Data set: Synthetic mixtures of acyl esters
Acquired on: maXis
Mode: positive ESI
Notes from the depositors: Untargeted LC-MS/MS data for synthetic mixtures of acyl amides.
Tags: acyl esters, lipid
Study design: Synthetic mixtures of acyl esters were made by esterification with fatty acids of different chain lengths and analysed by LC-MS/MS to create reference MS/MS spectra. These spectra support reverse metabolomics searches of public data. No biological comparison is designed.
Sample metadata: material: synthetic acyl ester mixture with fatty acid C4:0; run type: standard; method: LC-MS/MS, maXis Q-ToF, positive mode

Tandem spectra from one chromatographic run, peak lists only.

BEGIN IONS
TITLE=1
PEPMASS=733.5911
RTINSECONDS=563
255.1219 8
447.2408 7
447.3511 5
448.3577 6
461.3580 13
503.4022 5
549.4443 8
563.4227 5
731.6167 11
733.5937 100
END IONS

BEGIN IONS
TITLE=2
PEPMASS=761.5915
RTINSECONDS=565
335.2228 2
419.3153 1
461.3597 3
475.3759 2
476.3747 1
479.3315 2
489.3909 3
490.3951 2
493.3466 3
503.4092 5
517.4284 2
535.3940 3
549.4127 2
563.4299 2
673.5421 8
674.5472 5
759.6474 11
761.5903 100
END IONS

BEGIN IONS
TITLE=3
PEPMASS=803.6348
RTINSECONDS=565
253.1395 3
365.2689 4
478.3573 3
549.4092 3
605.4802 3
800.6602 5
801.5907 3
801.6664 10
802.0933 5
803.6355 100
END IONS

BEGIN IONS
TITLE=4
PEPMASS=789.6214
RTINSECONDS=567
419.3371 3
420.3177 4
420.4206 6
421.4215 6
422.4453 4
437.4482 10
438.4571 13
493.3538 4
535.3922 4
701.5684 12
702.5632 4
719.6003 4
786.7018 4
786.8052 4
787.5060 4
787.6682 4
789.6205 100
END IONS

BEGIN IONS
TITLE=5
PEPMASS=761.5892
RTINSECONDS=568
335.2173 3
405.2989 9
406.3026 3
419.3109 5
461.3693 4
475.3759 4
479.3364 6
489.3913 5
503.4055 6
535.3887 2
577.4427 3
673.5369 10
674.5461 5
759.5420 2
759.6531 20
761.5913 100
END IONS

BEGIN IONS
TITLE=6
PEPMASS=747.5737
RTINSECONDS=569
321.2018 6
433.3307 20
443.2390 4
479.3353 10
480.3334 5
591.4563 8
744.6447 12
745.5220 6
745.6313 76
747.5756 100
END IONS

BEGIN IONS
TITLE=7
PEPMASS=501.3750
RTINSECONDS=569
305.1567 4
499.3717 4
501.3760 100
END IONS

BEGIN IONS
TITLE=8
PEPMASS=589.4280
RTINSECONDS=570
587.4089 4
587.5485 37
589.4276 100
END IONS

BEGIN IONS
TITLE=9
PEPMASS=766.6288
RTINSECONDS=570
763.6210 12
764.5869 9
766.6256 100
END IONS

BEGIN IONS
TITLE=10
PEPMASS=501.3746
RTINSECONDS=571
501.2903 4
501.3745 100
END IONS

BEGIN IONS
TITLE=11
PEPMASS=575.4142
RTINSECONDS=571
245.2289 4
573.4199 3
575.4128 100
END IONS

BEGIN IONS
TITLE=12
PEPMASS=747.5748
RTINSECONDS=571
290.2463 7
321.2047 24
322.2129 5
433.3276 6
434.3370 5
591.4561 8
744.6461 24
745.6325 72
747.5756 100
END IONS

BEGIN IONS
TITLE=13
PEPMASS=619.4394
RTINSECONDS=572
540.0051 7
558.0301 3
617.4048 3
617.4744 3
619.4381 100
END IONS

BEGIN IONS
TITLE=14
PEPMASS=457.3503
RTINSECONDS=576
455.3253 7
457.3497 100
END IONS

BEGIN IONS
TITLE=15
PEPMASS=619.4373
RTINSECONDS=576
237.1062 3
329.1608 3
393.9715 4
475.9903 4
540.0026 15
558.0165 3
617.4227 10
619.4377 100
END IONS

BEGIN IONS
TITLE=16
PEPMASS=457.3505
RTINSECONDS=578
209.0757 4
457.3505 100
END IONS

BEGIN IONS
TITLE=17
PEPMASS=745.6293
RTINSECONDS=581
321.2120 8
399.3665 7
420.4181 15
563.4316 12
745.6307 100
END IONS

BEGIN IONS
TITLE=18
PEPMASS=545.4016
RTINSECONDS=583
543.3918 4
545.4007 100
END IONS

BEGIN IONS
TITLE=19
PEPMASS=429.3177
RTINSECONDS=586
427.3066 7
429.3170 100
END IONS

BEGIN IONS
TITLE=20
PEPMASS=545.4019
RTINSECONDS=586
543.3748 3
545.4010 100
END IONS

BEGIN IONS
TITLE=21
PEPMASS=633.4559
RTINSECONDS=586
197.0832 8
255.1291 5
350.3383 23
351.3457 5
631.3420 7
633.4567 100
END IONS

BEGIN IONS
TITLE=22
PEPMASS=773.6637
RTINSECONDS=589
463.3788 5
464.3845 4
687.5552 4
773.6617 100
END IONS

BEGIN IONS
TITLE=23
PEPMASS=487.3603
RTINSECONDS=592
255.1225 3
485.3419 2
487.3605 100
END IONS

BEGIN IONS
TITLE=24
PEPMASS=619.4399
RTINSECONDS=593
329.1608 3
347.2589 3
477.9898 3
540.0160 6
558.0216 3
617.4307 3
619.4373 100
END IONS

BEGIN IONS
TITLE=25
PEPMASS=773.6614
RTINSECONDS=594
333.2759 1
419.3117 2
433.3307 1
463.3755 4
489.3835 2
563.4230 1
687.5529 4
688.5474 2
771.4728 1
771.6769 1
773.6644 100
END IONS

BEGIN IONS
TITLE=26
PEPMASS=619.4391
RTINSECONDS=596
181.0871 3
195.0944 3
321.1247 3
335.1830 3
352.3558 6
540.0087 13
558.0239 4
617.3734 3
617.4179 3
619.4376 100
END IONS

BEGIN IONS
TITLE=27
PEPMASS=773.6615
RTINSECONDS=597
333.2764 3
463.3735 8
479.3699 2
507.3624 2
773.6627 100
END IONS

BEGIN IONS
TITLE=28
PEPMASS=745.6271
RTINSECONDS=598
255.1235 3
477.3921 8
478.3953 4
743.6100 8
745.6324 100
END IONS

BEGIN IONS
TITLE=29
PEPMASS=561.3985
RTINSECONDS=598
559.3290 4
559.3831 11
561.3982 100
END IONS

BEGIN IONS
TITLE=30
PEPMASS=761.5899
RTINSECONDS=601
335.2228 12
447.3441 5
591.4548 4
673.5410 8
759.6075 14
759.6516 33
761.5886 100
END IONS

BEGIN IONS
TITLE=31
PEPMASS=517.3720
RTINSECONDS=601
239.0894 5
299.0623 4
515.3661 5
515.4296 3
517.3707 100
END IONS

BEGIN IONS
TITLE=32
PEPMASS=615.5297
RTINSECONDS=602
181.0819 5
329.1548 5
345.2746 18
346.2746 8
615.5306 100
END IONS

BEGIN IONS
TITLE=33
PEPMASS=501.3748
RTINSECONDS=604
501.3752 100
END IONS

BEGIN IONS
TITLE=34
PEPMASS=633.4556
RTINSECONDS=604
181.0846 6
333.1613 6
630.5811 7
631.4482 5
631.5801 6
633.4513 100
END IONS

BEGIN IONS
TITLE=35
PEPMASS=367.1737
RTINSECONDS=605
179.0682 49
209.0781 46
237.1114 100
END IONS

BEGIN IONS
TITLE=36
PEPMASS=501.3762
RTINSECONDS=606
181.0823 4
499.3614 4
501.3761 100
END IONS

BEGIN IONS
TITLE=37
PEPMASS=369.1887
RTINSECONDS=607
368.4247 100
369.2964 15
369.4299 39
END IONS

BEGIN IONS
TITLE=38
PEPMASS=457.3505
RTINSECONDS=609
197.0813 5
295.1477 5
455.3390 7
457.3494 100
END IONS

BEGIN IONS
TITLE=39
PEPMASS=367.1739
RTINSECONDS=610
179.0677 65
237.1096 100
307.1557 85
365.1925 80
END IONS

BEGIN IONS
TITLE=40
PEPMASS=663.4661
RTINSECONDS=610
329.2539 4
352.3535 4
661.4421 5
661.5417 12
663.4642 100
END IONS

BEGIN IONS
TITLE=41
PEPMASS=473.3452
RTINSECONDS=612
197.0772 6
471.2970 10
473.3452 100
END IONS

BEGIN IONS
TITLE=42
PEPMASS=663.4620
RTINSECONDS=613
149.1314 5
265.2504 5
293.1403 6
323.1451 5
329.2422 8
661.4402 5
661.4951 5
661.5366 7
661.5749 9
663.4637 100
END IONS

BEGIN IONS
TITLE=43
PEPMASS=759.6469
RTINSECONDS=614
563.4155 7
759.6462 100
END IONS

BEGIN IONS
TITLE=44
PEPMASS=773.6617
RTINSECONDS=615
193.0854 2
263.1250 2
461.3605 7
462.3665 3
477.3918 2
507.3792 2
771.6419 9
773.6633 100
END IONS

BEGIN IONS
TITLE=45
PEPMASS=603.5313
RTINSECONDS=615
193.0863 5
329.1515 7
347.2968 15
601.4932 5
603.5294 100
END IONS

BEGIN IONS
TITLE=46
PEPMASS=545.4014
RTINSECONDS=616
543.3560 3
545.4026 100
END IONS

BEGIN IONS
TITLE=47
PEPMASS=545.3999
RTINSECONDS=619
181.0885 5
543.4051 4
545.4016 100
END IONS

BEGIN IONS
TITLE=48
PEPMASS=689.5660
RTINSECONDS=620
339.1834 3
365.2614 3
379.2845 10
587.4993 4
588.5123 3
601.5188 8
689.5700 100
END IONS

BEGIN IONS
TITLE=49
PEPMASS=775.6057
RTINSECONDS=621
209.0801 3
295.1443 3
461.3604 23
462.3623 8
463.3680 5
772.6612 3
773.6607 79
775.6067 100
END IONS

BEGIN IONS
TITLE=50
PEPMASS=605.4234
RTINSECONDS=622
313.1613 4
603.4039 6
603.5372 37
605.4252 100
END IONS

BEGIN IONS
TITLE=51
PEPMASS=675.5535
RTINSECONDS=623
249.1854 1
449.3617 7
450.3542 1
451.3681 1
675.5546 100
END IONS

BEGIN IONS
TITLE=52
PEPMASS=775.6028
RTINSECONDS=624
349.2347 7
461.3624 17
462.3714 5
592.4718 4
605.4769 5
772.6634 3
773.6640 62
775.6080 100
END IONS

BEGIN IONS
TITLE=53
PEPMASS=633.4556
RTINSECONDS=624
265.2541 7
329.1565 6
631.4254 6
633.4541 100
END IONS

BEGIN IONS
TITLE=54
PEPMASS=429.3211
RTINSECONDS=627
427.3008 5
429.3214 100
END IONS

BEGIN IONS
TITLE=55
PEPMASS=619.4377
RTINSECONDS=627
313.1627 3
477.9886 8
540.0060 9
558.0244 3
617.4628 4
619.4385 100
END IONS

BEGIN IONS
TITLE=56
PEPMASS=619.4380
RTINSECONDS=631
251.1234 3
540.0095 15
558.0014 3
616.5585 5
617.4224 3
619.4404 100
END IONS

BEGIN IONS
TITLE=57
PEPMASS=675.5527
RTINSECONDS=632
249.1820 1
449.3615 6
450.3626 2
675.5532 100
END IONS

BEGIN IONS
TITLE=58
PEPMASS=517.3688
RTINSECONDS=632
197.0787 3
299.0610 4
515.3517 12
515.4352 3
517.3713 100
END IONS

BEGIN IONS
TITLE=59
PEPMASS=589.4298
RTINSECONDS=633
197.0763 5
587.4004 5
589.4308 100
END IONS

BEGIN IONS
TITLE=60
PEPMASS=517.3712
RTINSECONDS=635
197.0779 4
459.3435 4
514.5352 4
515.3605 11
515.4094 4
515.4561 5
517.3702 100
END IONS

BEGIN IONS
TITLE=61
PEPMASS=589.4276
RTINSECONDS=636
587.5029 4
589.4273 100
END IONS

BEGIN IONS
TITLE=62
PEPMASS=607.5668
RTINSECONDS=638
147.1190 11
151.1131 6
161.1327 9
165.1285 12
175.1505 9
179.1431 11
189.1689 8
193.1581 6
207.1722 5
209.0750 6
245.2260 20
263.2396 21
264.2375 6
337.1698 5
605.4235 100
END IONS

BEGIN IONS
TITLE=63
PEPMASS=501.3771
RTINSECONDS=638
207.0971 4
501.3775 100
END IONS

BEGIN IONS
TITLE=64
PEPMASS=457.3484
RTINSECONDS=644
455.3354 4
457.3508 100
END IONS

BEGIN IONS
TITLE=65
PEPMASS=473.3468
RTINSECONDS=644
471.3246 12
473.3463 100
END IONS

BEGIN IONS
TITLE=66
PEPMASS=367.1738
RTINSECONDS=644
309.1593 100
365.1540 96
365.1901 95
END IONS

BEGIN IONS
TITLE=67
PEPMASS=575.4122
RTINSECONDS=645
195.1048 2
573.4032 4
575.4140 100
END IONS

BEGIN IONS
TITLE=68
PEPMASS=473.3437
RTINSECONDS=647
471.3354 5
473.3448 100
END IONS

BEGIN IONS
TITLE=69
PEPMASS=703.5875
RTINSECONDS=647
276.2285 5
449.3596 8
703.5888 100
END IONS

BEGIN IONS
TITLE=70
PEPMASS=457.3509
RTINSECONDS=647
457.3499 100
END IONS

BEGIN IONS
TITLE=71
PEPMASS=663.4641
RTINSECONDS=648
337.1626 5
661.4579 6
663.4641 100
END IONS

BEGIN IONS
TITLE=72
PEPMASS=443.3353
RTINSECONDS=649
181.0847 3
359.0279 3
441.3076 3
443.3340 100
END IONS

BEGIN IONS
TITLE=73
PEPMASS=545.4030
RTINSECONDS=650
543.3969 4
545.4041 100
END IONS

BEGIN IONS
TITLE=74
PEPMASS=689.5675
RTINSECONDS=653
181.0806 4
329.1591 3
463.3665 3
686.4311 3
687.3709 4
689.5687 100
END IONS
